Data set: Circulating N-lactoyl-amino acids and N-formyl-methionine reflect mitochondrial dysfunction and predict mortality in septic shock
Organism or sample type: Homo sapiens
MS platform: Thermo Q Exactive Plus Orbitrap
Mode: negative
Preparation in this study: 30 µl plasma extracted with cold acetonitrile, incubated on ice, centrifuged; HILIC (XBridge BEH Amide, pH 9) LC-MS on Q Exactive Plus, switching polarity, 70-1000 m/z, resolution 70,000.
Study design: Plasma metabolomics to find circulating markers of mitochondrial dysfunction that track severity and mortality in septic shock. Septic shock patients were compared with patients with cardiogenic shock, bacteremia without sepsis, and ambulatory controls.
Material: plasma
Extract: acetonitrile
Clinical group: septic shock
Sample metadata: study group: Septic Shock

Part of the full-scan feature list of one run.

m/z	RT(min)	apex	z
430.238	1.96	1.9e5	-
391.286	1.96	1.6e5	1
99.007	1.96	1.1e5	-
264.115	1.96	9.2e4	-
350.076	1.96	7.3e4	-
537.269	1.96	6.4e4	-
271.094	1.96	5.1e4	-
223.055	1.96	4.2e4	-
221.039	1.96	4.1e4	-
166.984	1.96	3.8e4	-
171.056	1.96	3.6e4	-
182.032	1.96	3.3e4	-
346.098	1.96	3.1e4	-
242.176	1.98	6.5e5	1
94.981	1.98	6.0e5	-
114.936	1.98	5.7e5	-
179.035	1.98	1.7e5	-
115.044	1.98	1.1e5	-
221.067	1.98	9.3e4	-
76.970	1.98	8.3e4	-
493.242	1.98	8.1e4	-
413.239	1.98	8.0e4	-
155.033	1.98	7.8e4	-
457.266	1.98	7.5e4	-
369.213	1.98	6.4e4	-
186.077	1.98	6.0e4	-
501.293	1.98	5.9e4	-
449.216	1.98	5.7e4	-
136.991	1.98	5.4e4	-
117.929	1.98	4.9e4	-
100.986	1.98	4.8e4	-
96.970	1.98	4.4e4	-
195.066	1.98	4.3e4	-
158.939	1.98	4.3e4	-
168.999	1.98	4.2e4	-
215.092	1.98	4.0e4	-
176.984	1.98	3.8e4	-
227.129	1.98	3.8e4	-
181.009	1.98	3.4e4	-
187.098	1.98	3.1e4	-
278.078	1.98	3.1e4	-
165.056	2.00	8.1e5	1
125.036	2.00	9.4e4	-
147.045	2.00	3.6e4	-
283.076	2.00	2.9e4	-
385.208	2.02	2.9e5	1
476.931	2.02	2.9e5	-
478.928	2.02	1.9e5	-
474.933	2.02	1.5e5	-
410.987	2.02	6.9e4	-
394.025	2.02	6.7e4	-
412.985	2.02	6.0e4	-
480.925	2.02	5.2e4	-
588.324	2.02	4.0e4	-
561.313	2.04	4.5e5	1
226.761	2.04	1.0e5	-
456.245	2.04	9.9e4	-
420.040	2.04	9.6e4	-
649.365	2.04	9.0e4	-
544.298	2.04	8.2e4	-
267.976	2.04	6.2e4	-
265.978	2.04	6.2e4	-
252.764	2.04	5.6e4	-
396.024	2.04	5.6e4	-
412.219	2.04	5.2e4	-
245.763	2.04	4.8e4	-
143.046	2.04	4.7e4	-
452.030	2.04	4.6e4	-
434.291	2.04	4.3e4	-
431.240	2.04	4.2e4	-
145.041	2.04	3.7e4	-
517.287	2.06	8.1e5	1
169.850	2.06	8.1e5	-
167.852	2.06	5.8e5	-
224.763	2.06	4.8e5	-
248.768	2.06	3.1e5	-
220.767	2.06	2.7e5	-
250.766	2.06	2.3e5	-
451.307	2.06	1.8e5	-
418.043	2.06	1.3e5	-
495.163	2.06	6.3e4	-
389.016	2.06	6.1e4	-
450.032	2.06	4.2e4	-
427.058	2.06	4.2e4	-
389.270	2.06	4.2e4	-
351.020	2.06	3.7e4	-
416.022	2.06	3.6e4	-
120.057	2.06	3.2e4	-
243.135	2.06	3.2e4	-
222.765	2.08	6.7e5	-
578.017	2.08	2.9e5	1
605.339	2.08	2.3e5	1
576.020	2.08	1.9e5	1
151.040	2.08	1.8e5	-
176.850	2.08	1.2e5	-
539.189	2.08	1.2e5	1
246.770	2.08	1.2e5	-
885.550	2.08	1.1e5	1
537.191	2.08	1.1e5	-
493.165	2.08	8.0e4	-
310.951	2.08	7.8e4	-
390.047	2.08	7.4e4	-
572.973	2.08	6.4e4	-
392.045	2.08	6.3e4	-
391.014	2.08	5.9e4	-
671.269	2.08	4.9e4	-
210.104	2.08	3.8e4	-
296.689	2.10	6.0e5	-
198.799	2.10	4.1e5	-
181.842	2.10	2.6e5	-
179.844	2.10	2.4e5	-
375.605	2.10	1.3e5	-
581.218	2.10	1.2e5	1
373.607	2.10	1.0e5	-
243.765	2.10	9.4e4	-
80.913	2.10	9.3e4	-
416.046	2.10	8.5e4	-
627.242	2.10	8.4e4	-
625.244	2.10	8.2e4	-
574.970	2.10	7.9e4	-
308.954	2.10	6.9e4	-
253.967	2.10	6.6e4	-
411.011	2.10	6.2e4	-
307.677	2.10	6.0e4	-
360.002	2.10	5.4e4	-
669.271	2.10	5.1e4	-
322.103	2.10	4.7e4	-
241.768	2.10	4.5e4	-
857.519	2.10	4.4e4	-
224.963	2.10	4.0e4	-
340.005	2.10	4.0e4	-
80.908	2.10	3.5e4	-
174.907	2.10	3.3e4	-
182.833	2.10	3.3e4	-
317.099	2.10	2.9e4	-
203.903	2.12	4.4e5	-
300.683	2.12	3.2e5	-
274.822	2.12	3.0e5	-
171.848	2.12	2.7e5	-
560.972	2.12	2.6e5	-
235.930	2.12	1.3e5	-
507.978	2.12	1.3e5	-
505.981	2.12	1.1e5	-
373.773	2.12	1.1e5	-
127.040	2.12	1.1e5	-
302.680	2.12	1.0e5	-
302.854	2.12	1.0e5	-
304.852	2.12	8.5e4	-
266.918	2.12	8.2e4	-
417.052	2.12	7.9e4	-
461.155	2.12	7.8e4	-
358.005	2.12	7.1e4	-
375.771	2.12	7.0e4	-
257.796	2.12	5.5e4	-
163.935	2.12	4.8e4	-
402.047	2.12	4.6e4	-
201.035	2.12	4.6e4	-
324.100	2.12	4.4e4	-
447.206	2.12	4.3e4	-
226.961	2.12	4.3e4	-
457.867	2.12	4.2e4	-
182.818	2.12	3.8e4	-
145.014	2.12	3.7e4	-
346.015	2.12	3.3e4	-
165.933	2.12	3.0e4	-
175.872	2.14	5.8e5	-
179.867	2.14	5.4e5	-
115.004	2.14	3.6e5	-
337.004	2.14	3.1e5	1
276.820	2.14	3.0e5	-
233.932	2.14	2.6e5	-
78.942	2.14	1.3e5	-
272.824	2.14	9.5e4	-
228.954	2.14	8.6e4	-
199.993	2.14	5.9e4	-
154.062	2.14	3.5e4	-
298.686	2.16	6.3e5	-
207.899	2.16	4.7e5	-
200.797	2.16	2.2e5	-
71.014	2.16	1.5e5	-
415.803	2.16	8.8e4	-
181.928	2.16	8.6e4	-
332.883	2.16	7.9e4	-
463.152	2.16	6.8e4	-
255.965	2.16	6.2e4	-
207.051	2.16	6.1e4	-
96.021	2.16	6.1e4	-
861.550	2.16	6.1e4	-
201.991	2.16	4.8e4	-
444.052	2.16	3.6e4	-
218.896	2.18	6.3e5	-
156.041	2.18	5.1e5	1
562.970	2.18	4.6e5	1
245.114	2.18	3.6e5	1
220.894	2.18	3.4e5	-
574.251	2.18	3.3e5	1
294.691	2.18	2.2e5	-
196.801	2.18	2.1e5	-
417.801	2.18	1.8e5	-
114.986	2.18	1.7e5	-
